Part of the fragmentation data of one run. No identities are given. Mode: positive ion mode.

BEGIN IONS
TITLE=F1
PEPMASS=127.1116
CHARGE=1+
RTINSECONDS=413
109.1014 100
81.0704 17
127.1119 11
109.0652 8
85.0653 5
116.9719 5
END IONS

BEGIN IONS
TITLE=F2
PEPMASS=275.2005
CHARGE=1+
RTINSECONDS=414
191.1429 100
275.2000 31
230.0729 26
111.0807 18
135.0803 16
257.1897 13
171.1167 12
181.1218 12
109.1015 6
199.1482 6
217.1585 6
159.1165 5
239.1792 5
145.1010 5
95.0858 5
215.1790 4
113.0962 4
END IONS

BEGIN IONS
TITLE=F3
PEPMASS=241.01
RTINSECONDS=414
235.0144 100
220.0036 42
234.0067 28
165.0116 10
162.9734 7
180.9838 6
84.9603 4
END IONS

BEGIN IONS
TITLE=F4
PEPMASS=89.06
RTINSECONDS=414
87.0045 100
77.9993 20
END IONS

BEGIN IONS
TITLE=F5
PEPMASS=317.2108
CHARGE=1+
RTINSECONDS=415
107.0858 100
153.0909 87
135.0803 60
165.1273 60
317.2108 40
125.0961 32
109.1015 31
81.0704 13
191.1427 7
163.1115 7
121.1013 6
109.0652 5
135.1166 5
145.1009 5
159.1172 5
217.1586 4
END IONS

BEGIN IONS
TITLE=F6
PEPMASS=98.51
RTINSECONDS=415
87.0046 100
81.0704 27
77.9993 19
90.9481 11
86.0039 10
96.0099 6
76.9987 5
79.0547 5
END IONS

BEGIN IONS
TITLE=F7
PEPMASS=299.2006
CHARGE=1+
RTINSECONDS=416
135.0804 100
299.2004 67
281.1897 35
225.1268 21
253.1953 19
159.1165 18
145.1012 18
109.1013 18
95.0860 17
111.1172 16
197.1315 15
243.1375 15
173.1325 14
187.1476 14
123.1170 14
161.1325 14
191.1426 13
121.1013 12
END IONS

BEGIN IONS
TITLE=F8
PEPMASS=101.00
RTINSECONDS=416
83.0496 100
89.0025 17
101.0037 10
END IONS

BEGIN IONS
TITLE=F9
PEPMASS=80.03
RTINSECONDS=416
76.9988 100
END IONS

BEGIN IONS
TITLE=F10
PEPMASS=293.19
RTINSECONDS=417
147.0803 100
173.0960 76
133.1011 38
293.1885 33
171.0805 16
121.0650 14
161.0958 12
119.0857 11
105.0702 11
123.0242 9
197.0957 9
199.1125 9
91.0547 7
223.1111 4
END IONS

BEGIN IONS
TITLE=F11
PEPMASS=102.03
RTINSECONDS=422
79.0185 100
88.0237 24
84.0533 23
99.0063 8
90.0012 8
END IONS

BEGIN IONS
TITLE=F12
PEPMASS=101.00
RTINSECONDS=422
83.0496 100
89.0024 19
98.0077 8
101.0037 7
END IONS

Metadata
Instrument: Q Exactive
Material: mixture of 137 standard compounds
Dose: 10 uM
Run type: standard
Method: Q Exactive
Study: 137 Standarts QE No Background
